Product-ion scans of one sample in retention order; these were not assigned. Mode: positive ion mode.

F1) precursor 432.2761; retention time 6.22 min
154.050	38
155.054	4
180.068	5
210.076	14
228.087	100
229.091	13
432.275	36

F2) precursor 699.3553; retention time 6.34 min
156.036	2
228.059	1
237.061	1
261.222	1
277.139	5
358.165	19
358.667	8
359.167	2
360.164	1
365.106	1
409.222	4
537.303	10
538.307	3
615.319	1
696.347	3
696.851	2
699.356	100

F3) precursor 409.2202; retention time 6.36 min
95.089	2
157.101	3
163.153	3
171.119	4
199.146	5
200.155	3
217.159	19
218.164	3
295.187	3
317.173	25
318.176	4
349.197	36
350.203	7
351.213	5
377.194	19
378.196	8
407.271	3
409.221	100

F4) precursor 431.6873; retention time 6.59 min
138.055	14
138.090	6
154.051	74
155.053	12
164.074	8
210.078	28
211.080	6
228.088	100
229.090	13
357.652	31
358.153	33
358.657	6
364.657	10
365.158	6
378.652	7
387.663	12
401.676	51
402.177	34

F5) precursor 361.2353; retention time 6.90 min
259.163	3
361.236	100

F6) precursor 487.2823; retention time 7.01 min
148.999	14
255.136	100
256.140	20
257.146	4
273.147	19
274.150	5
313.273	9
336.263	11
484.254	7

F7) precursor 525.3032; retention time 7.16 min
104.108	11
184.074	95
185.078	8
522.356	14
523.309	4
523.358	7
525.303	100

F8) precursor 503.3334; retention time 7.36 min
164.966	4
170.980	9
182.975	4
200.983	12
218.996	14
221.043	28
257.008	4
271.123	4
337.207	14
473.195	8
501.304	100

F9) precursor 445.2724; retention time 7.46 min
98.985	42
137.058	5
151.079	5
155.011	100
156.015	8
164.071	14
173.023	6
183.043	67
263.239	5

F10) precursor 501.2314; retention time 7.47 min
154.945	5
182.977	5
185.133	7
200.983	12
218.995	29
221.043	100
239.001	11
257.009	15
267.150	6
319.193	11
337.207	20
338.206	6
427.197	7
445.201	7
473.198	8
483.219	8
485.319	9
499.303	5

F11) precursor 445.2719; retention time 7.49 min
98.985	28
155.011	100
164.071	9
183.043	67
184.044	6

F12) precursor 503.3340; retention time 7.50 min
154.945	9
161.133	7
170.982	9
182.974	15
200.982	23
218.993	28
221.044	100
222.048	9
227.009	10
257.013	13
337.205	25
441.205	8
461.202	20
473.198	18
483.219	8
501.232	8
501.306	17
503.340	72

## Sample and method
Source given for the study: food metagenome
Instrument: maXis
Sample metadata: material: food; method: C18 reverse phase, positive ESI, maXis Impact HD; extract: ethanol-water
Study: GFOP - Food - Plate1-26;28
Tags: Food, Global FoodOmics, GFOP, Beverage
